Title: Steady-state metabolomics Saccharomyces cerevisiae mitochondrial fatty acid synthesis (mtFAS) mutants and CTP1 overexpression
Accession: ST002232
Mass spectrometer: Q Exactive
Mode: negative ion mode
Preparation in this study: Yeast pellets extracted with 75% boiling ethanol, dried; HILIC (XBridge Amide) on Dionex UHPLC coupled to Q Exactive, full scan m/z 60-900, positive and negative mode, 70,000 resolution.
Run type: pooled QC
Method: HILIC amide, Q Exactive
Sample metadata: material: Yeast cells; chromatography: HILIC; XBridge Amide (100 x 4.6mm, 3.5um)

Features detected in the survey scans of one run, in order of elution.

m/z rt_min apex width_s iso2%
82.041 2.33 3.6e6 2 -
170.073 2.33 2.6e6 14 -
230.105 2.33 2.2e6 17 -
187.099 2.33 1.5e6 16 -
160.088 2.33 1.5e6 4 -
175.099 2.33 1.1e6 16 -
190.062 2.33 1.9e6 23 -
214.110 2.33 1.9e6 2 -
226.110 2.33 1.9e6 21 -
218.105 2.33 1.6e6 23 -
281.116 2.33 1.4e6 7 -
333.111 2.33 7.5e6 1 32
136.892 2.33 5.7e6 1 -
357.155 2.33 3.2e6 7 -
135.895 2.33 1.9e6 2 -
397.060 2.33 1.3e6 1 -
82.030 2.35 5.4e6 1 -
82.041 2.37 4.9e6 2 -
119.062 2.37 4.0e6 13 -
81.046 2.37 4.3e6 2 -
96.057 2.38 6.7e6 9 -
82.030 2.38 6.3e6 3 -
177.078 2.38 5.6e6 24 -
110.036 2.38 5.1e6 6 -
134.073 2.38 3.6e6 18 -
130.046 2.38 2.9e6 2 -
165.078 2.38 2.5e6 11 -
131.041 2.38 1.9e6 2 -
94.041 2.38 1.7e6 7 -
110.044 2.38 1.5e6 7 -
173.083 2.38 8.0e6 19 -
197.083 2.38 2.7e6 17 -
125.036 2.38 2.4e6 18 -
149.055 2.38 1.1e6 16 -
297.148 2.39 1.3e6 6 -
134.895 2.39 8.4e6 1 -
333.111 2.39 5.6e6 1 -
148.063 2.39 2.1e6 2 -
335.108 2.39 1.4e6 1 -
161.084 2.40 6.5e6 21 -
108.057 2.40 4.6e6 16 -
147.076 2.40 1.2e6 5 -
132.061 2.41 2.5e6 11 -
106.037 2.42 1.9e6 1 -
134.040 2.42 1.6e6 3 -
121.056 2.42 1.6e6 5 -
82.041 2.42 5.4e6 5 -
82.030 2.42 5.3e6 3 -
106.037 2.45 1.5e6 2 -
241.121 2.46 1.5e6 3 -
141.021 2.47 4.0e6 2 -
198.042 2.47 1.7e6 3 -
129.034 2.47 1.6e6 3 -
108.021 2.47 4.0e6 7 -
122.056 2.47 2.3e6 10 -
189.042 2.47 1.9e6 2 -
123.032 2.47 1.4e6 2 -
149.047 2.48 7.1e6 12 -
81.046 2.49 2.1e6 1 -
133.057 2.50 1.4e6 8 -
134.895 2.51 5.9e6 2 -
82.030 2.53 3.8e6 2 -
106.047 2.53 1.7e6 2 -
120.044 2.53 1.3e6 8 -
227.105 2.54 4.9e6 11 -
253.121 2.54 2.3e6 2 -
257.116 2.54 2.1e6 6 -
268.131 2.54 1.4e6 2 -
296.126 2.54 1.4e6 3 -
321.122 2.54 1.4e6 10 -
151.099 2.54 1.1e6 3 -
82.041 2.54 4.0e6 5 -
121.028 2.55 3.2e6 2 -
187.082 2.55 1.7e6 8 -
103.018 2.55 1.3e6 1 -
82.030 2.57 3.9e6 2 -
135.068 2.57 3.6e6 21 -
199.082 2.57 1.7e6 8 -
238.109 2.57 1.2e6 4 -
268.095 2.59 2.0e6 12 -
176.094 2.59 1.8e6 7 -
202.110 2.59 1.5e6 1 -
256.095 2.59 1.4e6 3 -
284.126 2.59 1.1e6 5 -
163.099 2.59 1.1e6 26 -
99.926 2.60 1.4e6 13 -
130.931 2.62 1.3e6 6 -
103.018 2.62 1.2e6 2 -
241.084 2.62 3.6e6 12 -
162.031 2.62 2.6e6 44 -
267.100 2.62 2.1e6 20 -
167.036 2.62 1.5e6 9 -
212.069 2.62 1.5e6 5 -
162.042 2.62 1.4e6 7 -
163.026 2.62 1.3e6 17 -
107.038 2.63 6.1e6 8 -
148.063 2.63 5.1e6 14 -
82.041 2.63 4.3e6 1 -
160.063 2.63 3.7e6 39 -
104.026 2.63 3.5e6 17 -
186.042 2.63 2.5e6 8 -
119.037 2.63 2.5e6 24 -
174.042 2.63 2.4e6 14 -
77.014 2.63 1.9e6 10 -
154.041 2.63 1.6e6 6 -
226.093 2.63 1.3e6 2 -
133.056 2.63 1.1e6 8 -
106.078 2.63 1.1e6 8 -
118.927 2.64 1.4e6 9 -
94.005 2.64 1.6e6 9 -
354.088 2.65 3.6e6 4 -
134.047 2.65 2.5e6 11 -
165.042 2.65 1.9e6 9 -
216.053 2.65 1.8e6 9 -
136.015 2.65 1.7e6 6 -
283.264 2.65 1.4e6 9 -
146.047 2.65 4.5e6 10 -
215.069 2.65 1.9e6 18 -
106.047 2.65 1.8e6 3 -
118.044 2.65 1.2e6 4 -
106.045 2.65 7.4e6 8 -
227.069 2.65 2.8e6 15 -
293.127 2.65 2.2e6 3 -
281.127 2.65 1.6e6 1 -
201.042 2.65 1.4e6 7 -
265.120 2.65 1.4e6 3 -
309.122 2.65 1.3e6 7 -
307.142 2.65 1.3e6 7 -
236.069 2.65 1.2e6 8 -
253.103 2.65 1.2e6 3 -
101.000 2.66 3.5e6 4 -
114.934 2.66 2.2e6 11 -
102.010 2.66 2.1e6 12 -
124.015 2.66 2.0e6 6 -
315.100 2.66 2.0e6 4 -
255.233 2.67 1.6e6 10 -
427.321 2.67 1.4e6 2 -
252.100 2.68 8.3e6 6 -
211.074 2.68 8.1e6 6 -
237.089 2.68 7.5e6 15 -
223.074 2.68 5.9e6 6 -
187.074 2.68 5.7e6 13 -
199.074 2.68 5.7e6 8 -
264.100 2.68 5.6e6 2 -
239.105 2.68 5.3e6 3 -
134.060 2.68 4.4e6 10 -
266.116 2.68 4.2e6 6 -
279.111 2.68 4.0e6 3 -
181.052 2.68 3.6e6 8 -
278.116 2.68 3.4e6 6 -
250.085 2.68 3.4e6 2 -
201.090 2.68 3.3e6 15 -
229.084 2.68 3.2e6 23 -
291.111 2.68 3.1e6 3 -
212.058 2.68 3.0e6 8 -
226.074 2.68 3.0e6 8 -
240.100 2.68 2.9e6 12 -
235.074 2.68 2.9e6 3 -
249.089 2.68 2.9e6 2 -
305.127 2.68 2.8e6 6 -
253.084 2.68 2.8e6 7 -
195.068 2.68 2.7e6 3 -
222.079 2.68 2.7e6 3 -
226.085 2.68 2.5e6 14 -
276.100 2.68 2.5e6 4 -
277.095 2.68 2.5e6 3 -
254.116 2.68 2.4e6 5 -
208.063 2.68 2.4e6 3 -
303.111 2.68 2.2e6 2 -
173.058 2.68 2.1e6 5 -
317.127 2.68 2.1e6 3 -
230.068 2.68 2.0e6 9 -
290.116 2.68 1.9e6 2 -
175.026 2.68 1.8e6 9 -
280.095 2.68 1.8e6 6 -
224.058 2.68 1.8e6 1 -
332.137 2.68 1.7e6 6 -
280.131 2.68 1.7e6 6 -
236.094 2.68 1.7e6 5 -
294.111 2.68 1.6e6 6 -
330.122 2.68 1.6e6 3 -
185.058 2.68 1.6e6 8 -
292.131 2.68 1.5e6 4 -
265.095 2.68 1.5e6 5 -
214.085 2.68 1.5e6 1 -
217.084 2.68 1.5e6 4 -
318.122 2.68 1.5e6 3 -
224.069 2.68 1.5e6 1 -
228.101 2.68 1.4e6 3 -
251.069 2.68 1.4e6 3 -
267.111 2.68 1.4e6 7 -
319.142 2.68 1.4e6 5 -
266.079 2.68 1.4e6 6 -
265.084 2.68 1.4e6 5 -
270.111 2.68 1.4e6 12 -
254.080 2.68 1.4e6 5 -
289.096 2.68 1.3e6 2 -
238.073 2.68 1.3e6 2 -
271.095 2.68 1.3e6 12 -
197.047 2.68 1.3e6 16 -
242.116 2.68 1.2e6 15 -
307.106 2.68 1.2e6 1 -
248.069 2.68 1.2e6 4 -
220.063 2.68 1.2e6 7 -
253.096 2.68 1.2e6 7 -
308.126 2.68 1.1e6 5 -
358.153 2.68 1.1e6 3 -
331.142 2.68 1.1e6 9 -
306.122 2.68 1.1e6 10 -
342.122 2.68 1.1e6 3 -
182.047 2.68 8.5e6 5 -
158.047 2.68 8.4e6 8 -
196.063 2.68 8.2e6 8 -
159.031 2.68 7.4e6 10 -
143.037 2.68 7.1e6 8 -
169.052 2.68 6.6e6 22 -
170.047 2.68 6.1e6 6 -
200.058 2.68 5.7e6 14 -
188.058 2.68 4.7e6 23 -
135.032 2.68 4.5e6 11 -
238.085 2.68 4.3e6 2 -
141.021 2.68 4.2e6 5 -
197.058 2.68 3.5e6 3 -
185.047 2.68 3.1e6 20 -
144.044 2.68 2.8e6 3 -
144.021 2.68 2.7e6 12 -
176.058 2.68 2.3e6 19 -
198.042 2.68 2.3e6 8 -
262.085 2.68 2.2e6 1 -
239.069 2.68 2.0e6 12 -
171.031 2.68 2.0e6 2 -
209.058 2.68 1.9e6 6 -
344.137 2.68 1.8e6 3 -
221.058 2.68 1.7e6 3 -
156.032 2.68 1.7e6 5 -
183.042 2.68 1.5e6 2 -
183.031 2.68 1.4e6 1 -
194.047 2.68 1.3e6 2 -
122.040 2.68 1.2e6 4 -
140.026 2.68 1.2e6 6 -
160.015 2.68 1.2e6 5 -
144.032 2.68 1.2e6 5 -
180.032 2.68 1.1e6 3 -
147.031 2.68 7.4e6 14 -
117.021 2.68 5.3e6 8 -
97.005 2.68 3.8e6 6 -
132.021 2.68 3.2e6 10 -
135.945 2.68 2.6e6 12 -
108.034 2.68 1.9e6 3 -
114.010 2.68 1.7e6 2 -
168.032 2.68 1.3e6 6 -
479.160 2.69 3.9e6 4 -
315.254 2.69 1.2e6 3 -
82.030 2.70 2.7e6 1 -
99.020 2.71 5.3e6 7 -
133.016 2.71 1.8e6 1 -
113.000 2.71 1.2e6 14 -
87.009 2.71 3.5e6 4 -
137.987 2.71 1.3e6 6 -
241.073 2.72 5.5e6 3 -
450.263 2.72 1.3e6 4 -
134.047 2.73 2.9e6 2 -
101.025 2.74 4.8e6 3 -
114.937 2.74 3.0e6 1 -
85.030 2.74 2.3e6 3 -
135.971 2.74 2.3e6 1 -
112.986 2.74 2.3e6 3 -
71.014 2.74 1.7e6 3 -
113.025 2.74 1.6e6 5 -
115.040 2.74 1.3e6 3 -
89.025 2.74 1.1e6 5 -
341.143 2.74 2.6e6 6 -
149.061 2.74 2.2e6 3 -
277.122 2.74 1.6e6 6 -
91.033 2.75 1.4e6 2 -
82.030 2.75 5.1e6 3 -
81.046 2.75 2.9e6 5 -
714.508 2.75 2.5e6 6 -
771.529 2.75 2.3e6 4 -
802.560 2.75 1.3e6 5 -
135.040 2.76 1.3e6 4 -
156.032 2.76 1.2e6 3 -
82.041 2.77 5.4e6 6 -
215.058 2.77 1.1e6 12 -
774.529 2.77 5.2e6 4 -
134.047 2.77 3.7e6 2 -
224.094 2.77 3.5e6 16 -
204.089 2.77 3.1e6 18 -
199.063 2.77 3.1e6 69 -
191.058 2.77 3.0e6 28 -
313.129 2.77 3.0e6 2 -
191.094 2.77 2.4e6 13 -
329.125 2.77 1.8e6 2 -
226.110 2.77 1.8e6 11 -
263.105 2.77 1.6e6 2 -
788.544 2.77 1.5e6 5 -
308.126 2.77 1.3e6 3 -
110.025 2.77 1.3e6 4 -
242.068 2.77 1.3e6 4 -
715.511 2.77 1.2e6 6 -
285.110 2.77 1.2e6 2 -
358.159 2.77 1.1e6 4 -
214.074 2.78 5.1e6 77 -
82.030 2.78 5.1e6 1 -
203.058 2.78 2.0e6 4 -
145.016 2.78 1.9e6 3 -
133.016 2.78 1.4e6 3 -
121.028 2.78 3.3e6 4 -
240.089 2.78 2.4e6 14 -
236.094 2.78 1.6e6 7 -
147.040 2.78 1.2e6 3 -
357.155 2.79 7.9e6 3 -
134.895 2.79 5.8e6 2 -
339.090 2.79 1.4e6 5 -
177.042 2.79 1.8e6 37 -
297.148 2.80 2.4e6 1 -
538.315 2.80 1.6e6 3 -
134.047 2.81 4.9e6 2 -
162.079 2.81 4.6e6 13 -
686.477 2.81 3.0e6 5 25
123.068 2.81 1.5e6 4 -
202.110 2.81 1.4e6 5 -
82.041 2.81 5.9e6 4 -
151.099 2.81 1.5e6 2 -
134.047 2.83 5.5e6 4 -
342.087 2.83 1.1e6 7 -
255.233 2.83 1.2e6 10 -
82.030 2.84 7.7e6 4 -
90.013 2.84 1.2e6 5 -
96.057 2.84 7.5e6 70 -
120.021 2.84 6.6e6 8 -
121.028 2.84 3.2e6 7 -
131.041 2.84 3.0e6 9 -
123.020 2.84 2.9e6 25 -
130.046 2.84 2.5e6 10 -
97.005 2.84 2.3e6 6 -
119.049 2.86 2.0e6 16 -
121.056 2.86 1.8e6 4 -
106.038 2.87 3.9e6 1 -
134.895 2.89 6.3e6 1 -
134.047 2.89 5.0e6 2 -
82.030 2.90 6.3e6 3 -
106.038 2.90 3.5e6 2 -
81.046 2.90 3.4e6 9 -
121.056 2.90 1.3e6 1 -
136.892 2.93 4.5e6 2 -
82.030 2.93 5.4e6 2 -
134.047 2.93 4.5e6 2 -
119.025 2.96 7.6e6 16 -
150.031 2.96 3.5e6 27 -
130.046 2.96 2.8e6 13 -
118.005 2.96 2.4e6 2 -
197.058 2.96 2.0e6 8 -
174.031 2.96 1.2e6 29 -
213.053 2.96 1.1e6 5 -
121.056 2.96 1.4e6 5 -
243.100 2.98 3.1e6 2 -
214.110 2.98 2.1e6 5 -
305.127 2.98 1.8e6 2 -
303.111 2.98 1.3e6 2 -
175.099 2.98 1.2e6 4 -
200.094 2.98 7.0e6 17 -
82.041 2.98 6.4e6 2 -
174.079 2.98 4.8e6 39 -
188.094 2.98 4.4e6 81 -
134.047 2.98 4.4e6 3 -
81.046 2.98 4.1e6 6 -
134.073 2.98 4.0e6 71 -
106.037 2.98 2.4e6 2 -
215.105 2.98 1.9e6 2 -
282.111 2.98 1.7e6 2 -
149.083 2.98 1.6e6 2 -
219.089 2.98 1.3e6 9 -
82.030 2.99 5.3e6 2 -
90.013 3.00 1.3e6 4 -
82.041 3.02 5.2e6 2 -
82.030 3.02 5.5e6 2 -
124.015 3.02 1.8e6 3 -
121.056 3.02 1.7e6 5 -
145.016 3.03 1.9e6 2 -
142.016 3.03 1.3e6 2 -
114.010 3.03 1.2e6 3 -
82.041 3.05 7.1e6 2 -
82.030 3.05 7.9e6 3 -
81.046 3.05 4.0e6 1 -
122.056 3.05 1.9e6 3 -
145.060 3.05 1.6e6 6 -
114.020 3.05 1.3e6 13 -
161.047 3.06 6.7e6 55 -
137.036 3.06 2.6e6 25 -
96.009 3.06 1.9e6 33 -
103.031 3.06 1.7e6 2 -
110.073 3.06 1.4e6 31 -
148.071 3.06 1.2e6 13 -
92.029 3.06 1.2e6 1 -
202.074 3.06 5.3e6 95 -
160.071 3.06 1.8e6 8 -
137.047 3.06 1.3e6 21 -
209.058 3.06 1.2e6 5 -
135.020 3.07 2.5e6 41 -
